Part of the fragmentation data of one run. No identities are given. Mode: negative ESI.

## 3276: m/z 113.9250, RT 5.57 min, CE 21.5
61.0229:1 68.0850:1 68.9943:30 69.9976:25 85.0000:1 85.0897:1 97.9300:12 112.0124:1 112.0690:1 113.9249:100

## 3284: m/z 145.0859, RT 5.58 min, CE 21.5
83.0486:3 99.9242:7 100.9322:75 101.0592:2 101.9323:7 115.9194:100 116.9195:11 116.9274:6

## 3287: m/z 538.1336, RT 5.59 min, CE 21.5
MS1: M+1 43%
70.9083:47 70.9123:30 99.9243:99 127.1470:13 163.1065:15 166.9066:16 199.8504:60 200.8583:100 252.2432:17 325.6601:17 334.0849:19 375.7413:16 379.1585:51 473.3925:15

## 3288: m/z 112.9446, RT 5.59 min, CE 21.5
68.9943:100

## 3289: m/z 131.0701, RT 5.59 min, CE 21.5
59.0121:4 63.0355:5 69.0330:5 81.9048:4 85.0644:13 87.0437:100 98.9381:6 99.9244:44 113.0228:13 113.9249:97 131.0702:21

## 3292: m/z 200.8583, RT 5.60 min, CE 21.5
99.9243:8 156.8940:1 200.8585:100

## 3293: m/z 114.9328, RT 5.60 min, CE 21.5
68.9942:13 97.9300:10 99.9244:70 114.9328:100

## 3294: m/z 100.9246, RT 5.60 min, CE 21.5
70.4785:8 100.9247:100

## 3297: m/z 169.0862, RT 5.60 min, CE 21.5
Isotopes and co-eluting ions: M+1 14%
70.9968:23 71.0485:7 123.0799:5 125.0593:9 125.0959:100 143.0489:4 169.0862:39

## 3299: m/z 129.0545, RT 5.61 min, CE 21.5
67.0709:31 84.9837:38 85.0278:66 99.9243:100 115.9630:28 129.0545:43

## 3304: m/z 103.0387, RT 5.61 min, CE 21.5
57.0332:92 77.0510:16 87.9715:18 99.9242:48 100.9246:100 103.0387:71

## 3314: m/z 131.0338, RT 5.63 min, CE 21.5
85.0645:6 87.0436:20 98.9378:5 99.9245:33 113.0229:4 113.9249:100 131.0336:12

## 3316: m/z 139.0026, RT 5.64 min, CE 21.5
50.0415:13 69.9918:59 69.9962:100 94.9155:14 100.9808:13 111.0076:42 119.9991:17 139.0030:35

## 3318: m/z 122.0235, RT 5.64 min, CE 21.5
53.3093:8 71.1428:36 74.5569:11 94.0283:40 122.0233:100

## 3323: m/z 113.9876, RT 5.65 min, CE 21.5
68.9942:100 69.9976:84 97.9299:60 113.9875:21

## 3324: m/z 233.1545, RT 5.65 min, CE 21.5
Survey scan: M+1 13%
69.0610:1 83.0488:1 159.0649:1 160.9190:1 233.1542:100

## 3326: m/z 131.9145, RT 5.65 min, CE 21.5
99.9243:7 100.9322:7 115.9194:100

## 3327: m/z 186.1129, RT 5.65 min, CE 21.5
125.0958:78 142.8974:7 158.8920:11 186.1128:100

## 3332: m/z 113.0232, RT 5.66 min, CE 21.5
68.9943:100

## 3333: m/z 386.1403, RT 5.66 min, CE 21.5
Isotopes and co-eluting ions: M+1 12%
99.9243:50 115.9195:21 144.9223:26 199.8499:11 341.1429:100

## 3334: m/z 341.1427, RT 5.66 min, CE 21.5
89.9243:5 90.9320:7 116.9275:8 146.9222:28 147.9207:6 149.9356:16 192.9279:13 193.9260:11 206.8741:18 207.8715:8 267.2684:8 269.2852:9 297.1531:4 341.1424:100

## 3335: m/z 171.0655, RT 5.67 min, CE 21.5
70.0853:95 83.0489:9 109.0645:17 127.0751:100 127.1116:21 166.9177:11 171.0651:56

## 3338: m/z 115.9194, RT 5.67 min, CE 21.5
69.9880:3 99.9244:12 115.9194:100

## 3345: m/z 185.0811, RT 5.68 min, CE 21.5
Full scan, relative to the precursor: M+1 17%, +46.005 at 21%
60.0344:10 91.0013:10 99.9243:17 116.0021:9 123.0800:18 125.0961:16 139.8886:10 140.8984:44 140.9083:11 141.0910:100 141.9039:9 156.8938:60 156.9050:11 185.0816:73

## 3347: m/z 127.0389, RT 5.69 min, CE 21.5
54.9010:54 83.0489:100 99.0075:42 121.0794:40 127.0390:70

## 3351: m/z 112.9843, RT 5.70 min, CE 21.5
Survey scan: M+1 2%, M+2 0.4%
68.9943:100 112.9843:10

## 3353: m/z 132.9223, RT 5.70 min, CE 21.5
100.9321:10 115.9194:100 116.9195:4 132.9222:20

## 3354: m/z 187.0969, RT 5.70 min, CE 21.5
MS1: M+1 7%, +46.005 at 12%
97.9298:1 99.9250:1 113.9246:2 115.9193:1 125.0599:2 125.0959:47 126.0997:2 142.8971:2 142.9278:1 143.8977:2 158.8922:2 159.8934:5 169.0860:2 187.0968:100

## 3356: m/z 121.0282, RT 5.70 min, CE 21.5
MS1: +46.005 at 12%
63.9552:2 76.0267:2 94.0284:3 121.0282:100

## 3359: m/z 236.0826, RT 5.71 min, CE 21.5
87.9239:16 91.9298:29 101.0038:16 103.9187:48 146.9381:17 174.0085:28 176.0243:95 178.0405:100 190.9284:26 236.0836:25

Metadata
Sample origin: Solanum lycopersicum
Instrument: Thermo Q Exactive Plus Orbitrap
This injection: method: C30 reversed phase, negative mode; strain: Moneymaker; material: roots; extract: isopropanol/chloroform/methanol lipid extraction; treatment: control (no waterlogging); chromatography: Reversed phase; Thermo Accucore C30 (150 x 2.1mm,2.6um)
Project: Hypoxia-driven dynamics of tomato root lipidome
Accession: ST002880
